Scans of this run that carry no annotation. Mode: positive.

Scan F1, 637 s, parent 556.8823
strong (>30%): 171.0686 469.2061 479.1661 480.2070 531.1322 538.2838 547.7142
medium (5-30%): 241.0722 278.0927 284.1767 366.0783 384.1284 470.2672 493.2271

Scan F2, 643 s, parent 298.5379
strong (>30%): 279.1892
medium (5-30%): 111.0808 148.9815 165.0851 173.0842 179.9672 244.0831 258.0837 268.3038 268.9966 279.9529 280.1678
weak (<5%): 261.0826

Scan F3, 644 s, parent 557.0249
strong (>30%): 171.1279 277.1697 469.1792 479.1478
medium (5-30%): 241.0574 255.0963 278.1483 366.0344 371.1129 384.1577 470.2646 531.1334 538.2976 539.2129

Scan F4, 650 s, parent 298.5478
strong (>30%): 183.1082 279.1829 280.1157
medium (5-30%): 179.9952 243.1135 261.1538 281.0923

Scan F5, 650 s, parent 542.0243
strong (>30%): 161.0376 247.9695 261.1266 263.2146 511.2455
medium (5-30%): 179.0535 208.0603 229.9917 243.1320 245.1523 262.0649 464.2006 522.1929 524.2001

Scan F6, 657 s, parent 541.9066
strong (>30%): 243.2262 261.2078 262.2309 524.1827
medium (5-30%): 244.1121 246.0670 259.1126 264.1131 277.1729 282.0441 449.1876 522.1975 523.2078 525.2006

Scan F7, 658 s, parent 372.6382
strong (>30%): 120.1224 328.2891
medium (5-30%): 160.1156 227.1319 258.8730 263.0229 310.2339 329.3621 334.6796 353.2347 355.1416
weak (<5%): 228.1056 268.2271 296.3036

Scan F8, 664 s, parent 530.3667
strong (>30%): 283.1236 392.0955 402.1178 420.1891 512.2084
medium (5-30%): 173.2209 187.1085 215.1081 265.1364 385.0550 421.2064 424.1950 502.2142 513.2565

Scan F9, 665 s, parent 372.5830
strong (>30%): 353.2156 354.2374
medium (5-30%): 120.1289 247.1625 268.1460 268.3061 284.2063 308.1471 311.0009 317.1975 328.3188 329.2983 335.1398 341.1883

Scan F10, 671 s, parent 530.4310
strong (>30%): 283.1558 402.1212 403.1690 411.2893 420.1258 421.1437 511.3302 512.1453 513.2031
medium (5-30%): 173.0319 265.1221 451.2744 493.2231 512.3554

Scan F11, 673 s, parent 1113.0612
strong (>30%): 596.2953 719.3391 947.4546 948.3461
medium (5-30%): 384.2107 479.2307 592.2486 606.2318 691.3790 735.3125 884.4896 967.4672 968.4214 1094.5380

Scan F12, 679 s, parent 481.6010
strong (>30%): 308.3181 383.1971 462.3329 463.2929 465.2638 471.3033
medium (5-30%): 156.0877 309.1899 318.0844 319.0656 436.3657 445.2720 464.4072 472.7722

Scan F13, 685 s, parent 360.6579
strong (>30%): 268.2667 301.1742
medium (5-30%): 269.2575
weak (<5%): 341.1818

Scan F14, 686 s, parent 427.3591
strong (>30%): 409.2479
medium (5-30%): 147.0254 285.1240 303.0978 311.2003 315.1715 321.1623 381.2386 391.2580 392.2687 407.1562 407.3926 408.2998 410.2712

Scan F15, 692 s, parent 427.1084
strong (>30%): 283.1352 301.1245 407.2165 408.2537 409.2289
medium (5-30%): 255.0913 285.2312 302.1169 303.1709 325.1913 381.2781 389.2170 391.2725 410.2125

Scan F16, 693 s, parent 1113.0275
strong (>30%): 384.2013 582.3455 596.3202 606.2439 691.3309 719.3517 947.4133 967.4280 968.4489 1094.5491 1095.5308
medium (5-30%): 370.1642 592.2711 948.4036

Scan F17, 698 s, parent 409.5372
strong (>30%): 213.0656 267.1484 309.1902 321.1586
medium (5-30%): 185.0835 227.0354 251.1345 265.0956 268.1458 295.1703 307.1698 310.2131 322.1452 391.2910

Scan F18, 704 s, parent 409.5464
strong (>30%): 213.0682 267.1330 309.1648 321.1513 391.2311
medium (5-30%): 185.1198 195.0731 251.1520 263.1461 265.1217 268.1428 295.1808 307.1054 310.1801

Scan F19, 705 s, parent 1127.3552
strong (>30%): 384.2719 596.2963 705.3210 733.3925 961.4202 981.4349 982.4316 1108.5797 1109.5157
medium (5-30%): 578.2678 606.2651 620.2414 706.3598 962.3575

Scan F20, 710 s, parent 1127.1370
strong (>30%): 384.1827 596.2707 733.3636 961.3701 981.4216 982.4090 1108.5353 1109.5459
medium (5-30%): 578.2283 597.2891 606.2012 620.2983 705.3943 962.4080

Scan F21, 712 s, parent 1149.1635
strong (>30%): 991.5475 992.5568 1031.5142 1032.4780 1120.5505 1121.5503
medium (5-30%): 864.4291 993.5128 1019.5065 1020.4946 1050.5808 1089.5659 1090.6215 1117.5492

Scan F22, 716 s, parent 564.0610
strong (>30%): 384.2104 479.1780 483.2310
medium (5-30%): 171.0832 224.1422 284.1331 356.1772 366.1323 385.1845 449.7022 469.2772 480.1773 484.2059 531.0969

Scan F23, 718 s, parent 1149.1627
strong (>30%): 991.5634 992.5637 1031.5017 1032.4954 1120.5939 1121.5493
medium (5-30%): 864.4286 993.5377 1019.5007 1020.5709 1033.5157 1050.5132 1089.5640 1090.5642

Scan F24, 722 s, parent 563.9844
strong (>30%): 384.1782 479.2267 483.2565
medium (5-30%): 171.0785 284.1944 342.1278 356.1665 366.1494 385.1718 449.7506 480.2076 484.2306 531.1094 544.2410

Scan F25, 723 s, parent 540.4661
strong (>30%): 243.1609 246.0506 261.1990
medium (5-30%): 161.0727 173.0921 178.1076 179.0571 208.0862 248.0172 262.1849 264.0771 282.0924 449.2656 522.2517

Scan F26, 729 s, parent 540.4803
strong (>30%): 161.0299 247.9934 261.2146 411.2601 522.3258
medium (5-30%): 173.1525 178.9878 207.9920 243.1998 262.1755 264.0553 282.0583 523.2430 532.1877

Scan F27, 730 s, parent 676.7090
strong (>30%): 336.1099 350.1324 463.2529 549.2184 563.2205
medium (5-30%): 218.1291 337.1425 354.1071 449.1635 464.1337 550.2842 564.2278 565.1329
weak (<5%): 231.9856

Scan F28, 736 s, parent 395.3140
strong (>30%): 269.1948 293.1859 311.1918 377.2646 378.2772
medium (5-30%): 251.1442 253.1974 271.1813 297.2592 307.1960 308.1899 312.1619 325.2215 375.2806

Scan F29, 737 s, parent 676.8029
strong (>30%): 293.1827 383.1330 563.1901 659.3483
medium (5-30%): 257.1397 277.1937 336.1631 337.1778 401.1093 549.2303 641.3593 651.6867 652.1591 657.3311

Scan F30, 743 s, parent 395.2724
strong (>30%): 251.1132 269.1264 293.1107 307.1421 309.2208 310.1122 311.1683 323.1964 325.1413 375.2586 376.2282 377.2437
medium (5-30%): 140.0250 267.1427

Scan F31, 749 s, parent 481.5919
strong (>30%): 355.1719
medium (5-30%): 356.2040 453.3191

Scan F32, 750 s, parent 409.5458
strong (>30%): 211.1120 269.1403 391.2075
medium (5-30%): 199.0978 212.0692 251.0912 267.0558 270.1735 283.1104 284.1069 285.1197 381.2637 390.2233 392.2456

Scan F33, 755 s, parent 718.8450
strong (>30%): 689.4164 699.3971 700.3414
medium (5-30%): 315.1462 316.1446 333.1248 379.1785 407.1580 408.2365 455.2336 482.2336 633.3492 671.3969 701.3379

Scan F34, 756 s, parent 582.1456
strong (>30%): 302.0656 488.1880 531.2047 532.1967 533.2121 562.2144
medium (5-30%): 214.0125 227.0087 227.9907 271.0350 489.1825 522.2984 534.2255 563.2332

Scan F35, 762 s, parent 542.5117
strong (>30%): 161.0654 248.0251 263.1877
medium (5-30%): 162.1407 178.0897 179.0900 204.0848 208.0361 245.1890 246.0678 264.0491 282.0534 493.2632 510.2336

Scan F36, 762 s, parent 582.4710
strong (>30%): 213.9648 302.0202
medium (5-30%): 163.0815 215.0045 226.9827 228.0325 229.0935 230.0856 271.0078 284.0391 303.0255 523.2123 564.2084 566.2405

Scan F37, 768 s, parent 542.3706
strong (>30%): 161.1157 178.0633 208.0557 248.0111 261.2147 262.1618 263.2021
medium (5-30%): 173.1014 243.1819 245.2203 246.0254 264.0722 282.0997 493.2940

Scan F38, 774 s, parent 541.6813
strong (>30%): 161.0877 245.2624 248.0120 261.1488 263.1647 524.2296
medium (5-30%): 178.0800 202.0316 208.0221 243.1772 246.1290 262.1651 327.1154 525.2543

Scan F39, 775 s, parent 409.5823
strong (>30%): 267.1515 283.1343 284.1288 285.1364 391.2171
medium (5-30%): 209.1372 223.1351 227.1278 249.1454 265.1187 268.1714 365.2739 389.2107 392.2470

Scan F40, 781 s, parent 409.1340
strong (>30%): 267.1130 283.1077 284.0987 285.1637 365.2398 389.2040 391.2534
medium (5-30%): 223.0898 225.0641 239.1349 265.1184 281.1068 321.1407 392.2142

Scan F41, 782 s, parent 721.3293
strong (>30%): 337.2211 407.1826
medium (5-30%): 319.1996 338.1891 408.2011 463.2151 719.4844
weak (<5%): 701.3671

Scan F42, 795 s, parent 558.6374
strong (>30%): 254.0715 271.0297 277.9728 302.0126 328.0859 429.8655 436.1782 509.2093 540.1783 541.2968 541.8044
medium (5-30%): 227.1154 484.3045 528.2408

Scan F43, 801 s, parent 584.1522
strong (>30%): 490.2081 491.1908 533.1974 534.2406 564.1807
medium (5-30%): 211.0026 228.0554 270.1224 284.0893 302.0411 508.4533 535.2700 536.2651 565.1638

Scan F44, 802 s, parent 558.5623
strong (>30%): 199.0074 214.0408 271.0511 302.0833 540.0787
medium (5-30%): 252.0135 256.1154 264.0533 427.1777 449.1783 478.2407 500.3658 510.3486 521.5850

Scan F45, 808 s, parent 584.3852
strong (>30%): 213.9646 302.0207 491.2451 564.4078 565.2136
medium (5-30%): 209.9863 228.0577 230.0125 271.0265 284.1109 534.1487 564.6655 566.2134 568.3299

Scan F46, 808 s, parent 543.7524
strong (>30%): 161.0731 178.0339 208.0578 247.9989 263.1518
medium (5-30%): 179.1315 245.1736 246.1343 247.1462 248.9948 264.1166 265.2357 291.1468 482.2823

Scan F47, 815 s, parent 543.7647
strong (>30%): 161.0693 248.0573 263.1496
medium (5-30%): 178.0073 201.9991 208.0408 230.0468 231.0745 245.2104 249.0177 262.0975 265.1918 283.1342 526.2846

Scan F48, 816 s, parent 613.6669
strong (>30%): 299.1648 314.0274 335.1784 563.2883 564.2496 597.3236
medium (5-30%): 301.1531 315.0351 317.1621 332.0662 337.2261 565.2002 594.3245 595.2014

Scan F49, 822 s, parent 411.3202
strong (>30%): 269.1304 285.1537 353.2411 354.2397 393.1743
medium (5-30%): 173.0702 191.0771 229.1143 267.1193 283.1306 287.2064 341.1492 391.1917 392.2135

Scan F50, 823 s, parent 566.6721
strong (>30%): 341.2196 387.1872 387.7185 388.1649
medium (5-30%): 342.3017 359.2321 385.6616 388.6570 507.1861 509.3675 510.2448 547.3135 548.4114
weak (<5%): 256.1969

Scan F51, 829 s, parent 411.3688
strong (>30%): 255.1208 267.1063 283.1135 284.1009 285.1351 339.1973 353.2385 391.2380 392.1798 393.2767
medium (5-30%): 213.1272 265.1183 269.1500 287.1542

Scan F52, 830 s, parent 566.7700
strong (>30%): 511.3622 551.2986
medium (5-30%): 284.1486 313.2263 327.1544 357.3495 435.4686 463.2041 507.2702 547.2285 547.5784 548.4679 549.1152 550.4390

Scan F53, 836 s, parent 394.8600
strong (>30%): 251.1296 268.1411 269.1526 293.1688 311.1893 377.2469
medium (5-30%): 241.0942 253.1472 267.1166 270.1647 283.1818 307.1633 335.2102 378.2138

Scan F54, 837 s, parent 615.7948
strong (>30%): 301.1682 337.1653
medium (5-30%): 302.1975 319.1447 335.1750 336.1031 338.1472
weak (<5%): 599.2831

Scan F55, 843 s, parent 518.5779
strong (>30%): 161.0602 248.0075
medium (5-30%): 178.0612 202.0595 239.1913 249.0047
weak (<5%): 162.0013 208.1024 231.1006 250.0351 487.2112

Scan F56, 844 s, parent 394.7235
strong (>30%): 253.1780 268.1052 269.1574 293.2053 311.1570 375.1860 376.2882 377.2842
medium (5-30%): 227.1026 267.1470 307.2147 325.2110 335.1921 337.2157

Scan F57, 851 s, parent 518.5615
strong (>30%): 161.0211 247.9870
medium (5-30%): 178.0586 186.0508 202.0569 205.0433 230.9554 239.1322 249.0648 280.0045 473.1685 487.1449 500.3271 501.2874

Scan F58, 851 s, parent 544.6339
strong (>30%): 161.0495 248.0289 265.2321
medium (5-30%): 163.0704 177.9741 202.1386 208.1084 220.0834 230.0742 247.1620 249.0093 434.2422 435.1735 526.2753

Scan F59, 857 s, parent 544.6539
strong (>30%): 160.9980 248.0243
medium (5-30%): 178.0578 208.0408 230.0417 247.2060 249.0843 265.1625 280.0806 335.1370 501.2470 525.3608 526.3348 528.2717

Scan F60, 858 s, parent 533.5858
strong (>30%): 195.0552 251.0530
medium (5-30%): 233.0773 252.0580 255.1049 339.2041 415.1977 431.2860 472.2030 515.1971 516.4239
weak (<5%): 377.2096

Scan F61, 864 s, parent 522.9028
strong (>30%): 270.3042 298.2966
medium (5-30%): 271.3040 299.2046 503.3445
weak (<5%): 335.1126

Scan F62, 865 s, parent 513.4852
strong (>30%): 439.2360
medium (5-30%): 167.0531 256.1533 258.9904 261.2057 317.1468 327.1782 426.9615 439.9911 440.2584 455.2718 456.9281 473.1790 479.3742

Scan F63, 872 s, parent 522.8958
strong (>30%): 270.3258 298.3287 409.2395
medium (5-30%): 255.1434 271.2211 299.3309 374.1844 375.1923 417.3136 419.3664 465.3153 503.3198 504.2872 505.3503

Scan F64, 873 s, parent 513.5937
strong (>30%): 479.3104 495.2426
medium (5-30%): 256.1024 283.2412 321.2478 327.0687 422.4521 439.2782 452.2021 452.4349 469.3548 477.3492 494.4223 496.3414

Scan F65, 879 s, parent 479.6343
strong (>30%): 197.1049
medium (5-30%): 195.0383 364.1786 365.8031 397.1803 430.7176 436.1159 447.1952 458.3169 459.1733 460.2590 461.2923 462.1974 469.9128

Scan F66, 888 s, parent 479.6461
strong (>30%): 197.0524 458.7668 460.3485 461.2984
medium (5-30%): 186.9839 194.9740 218.8979 329.1410 351.1516 403.0469 407.2598 435.1664 457.2517 462.3001

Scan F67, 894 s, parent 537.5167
strong (>30%): 255.0929
medium (5-30%): 197.0373 213.0811 256.0890

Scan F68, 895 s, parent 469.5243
strong (>30%): 270.1520 283.0918 313.0934 335.1056 357.0294 364.8344 386.1155 396.9103 400.7631 413.0880 434.3414 450.3633 450.8734 451.2212

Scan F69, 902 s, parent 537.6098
strong (>30%): 255.0951
medium (5-30%): 197.0915 213.1265 256.0197 497.1830

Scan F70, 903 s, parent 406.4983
strong (>30%): 262.0587 280.1553 281.1579 282.1550 362.2089 388.2661
medium (5-30%): 159.1415 188.0329 252.1321 264.2225 363.2982 364.2362 378.2742 389.2068

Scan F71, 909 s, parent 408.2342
strong (>30%): 268.1369 350.2599 364.2655 366.2740 380.2701
medium (5-30%): 226.1199 240.1227 294.1835 308.2066 351.2104 365.2254 367.3049 390.3042 391.3013

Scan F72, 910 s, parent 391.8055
strong (>30%): 173.0426 265.1189 266.0875 267.1432 307.1729
medium (5-30%): 148.9890 194.9734 231.1169 250.1545 278.9393 291.1264 293.1131 373.2241 390.2092

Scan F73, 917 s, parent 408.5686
strong (>30%): 226.1383 268.0966 350.2431 351.2345 366.2796 391.2137
medium (5-30%): 308.1793 322.2260 364.2584 365.2709 367.2733 380.2417 381.2928 390.2348

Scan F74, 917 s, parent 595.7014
strong (>30%): 255.0893 313.1380
medium (5-30%): 271.1063 314.1322

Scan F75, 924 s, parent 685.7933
strong (>30%): 515.2565 640.9001 668.2413
medium (5-30%): 229.1471 233.1154 359.1780 576.2719 577.3655 597.2720 599.2413 676.2723 677.3657 678.3657 683.3031

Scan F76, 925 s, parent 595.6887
strong (>30%): 313.1417
medium (5-30%): 255.0732 271.1172 314.2138 317.1395

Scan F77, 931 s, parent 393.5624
strong (>30%): 268.1456 269.1285
medium (5-30%): 199.0772 211.0904 227.1224 251.1194 253.0733 267.1349 335.1976 336.2693
weak (<5%): 265.1443 283.1458 284.1734

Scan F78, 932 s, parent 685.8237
strong (>30%): 317.2093 375.0244 428.5221 428.9006 440.3032 505.2091 515.2892 516.4280 573.1176 598.2717 629.3031
medium (5-30%): 339.2713 515.5392

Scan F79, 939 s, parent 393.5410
strong (>30%): 268.1399 269.1196
medium (5-30%): 199.0637 211.1205 251.1083 267.1443 270.0869 309.1913 335.2426 336.2161
weak (<5%): 213.1296 227.0998 297.2039

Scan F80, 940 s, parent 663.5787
strong (>30%): 551.2482 552.2158 607.2660
medium (5-30%): 495.2740 496.2193 608.2120

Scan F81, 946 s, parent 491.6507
strong (>30%): 473.3630
medium (5-30%): 163.1243 241.1538 259.1766 277.1635 377.2942 474.3564
weak (<5%): 217.2440 475.3746

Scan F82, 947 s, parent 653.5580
strong (>30%): 313.1407 371.1901
medium (5-30%): 271.0429 314.1158 317.1551 329.1635 372.1640 373.2949 589.2449

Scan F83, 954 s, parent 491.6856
strong (>30%): 473.3666 474.3574
medium (5-30%): 163.0919 205.0324 237.1133 241.1707 259.1855 277.1805 347.2601 434.2285 451.3525 472.3777 475.3744
weak (<5%): 294.2162

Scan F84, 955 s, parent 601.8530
strong (>30%): 349.1212
medium (5-30%): 350.1546 459.2657 545.3585 599.4286
weak (<5%): 375.2502

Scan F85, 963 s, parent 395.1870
strong (>30%): 269.1573
medium (5-30%): 173.1115 229.0696 251.1364 253.1564 268.1402 270.1700 271.1884 311.1704 325.1916 335.2321 337.2107 375.2607 377.2792

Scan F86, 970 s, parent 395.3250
strong (>30%): 268.1365 269.1364 311.1647 377.2461
medium (5-30%): 211.0171 215.1402 251.2220 267.1286 270.1164 271.1667 283.1821 349.1337 375.2598 378.2452

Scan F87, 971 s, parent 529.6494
strong (>30%): 435.3437 493.3161 494.3599 511.3452
medium (5-30%): 187.1792 237.1679 355.3123 377.0876 395.3618 436.3359 495.3577 510.4035 510.6140 512.2872

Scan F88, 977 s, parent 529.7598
strong (>30%): 207.1780 255.2042 329.0990 349.1459 424.9112 454.0581 483.0676 485.1816 493.3553 496.2178 507.9602 511.1553 512.4001 513.2881

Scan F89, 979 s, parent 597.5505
strong (>30%): 313.1075 319.1863
medium (5-30%): 255.1086 271.1152 314.1453 317.1584 587.2098
weak (<5%): 457.2806 540.3976 551.2347

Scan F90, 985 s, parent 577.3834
strong (>30%): 295.1735 299.1641 535.3317 575.3059
medium (5-30%): 237.1095 253.0395 277.2452 296.1407 536.2686 536.4473 537.3737
weak (<5%): 239.0831 265.1167 575.8679

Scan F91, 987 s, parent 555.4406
strong (>30%): 519.4069
medium (5-30%): 270.2362 283.1396 298.2352 311.2363 323.2676 327.1016 371.1828 372.2041 461.3239 520.2997 523.2561 536.4216 537.4536

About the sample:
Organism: Fungi
MS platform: amaZon X
Preparation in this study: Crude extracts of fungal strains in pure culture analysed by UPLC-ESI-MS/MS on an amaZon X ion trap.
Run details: setting: root endosphere isolate; method: UPLC-ESI-MS/MS, amaZon X; material: crude extract of pure fungal culture
Data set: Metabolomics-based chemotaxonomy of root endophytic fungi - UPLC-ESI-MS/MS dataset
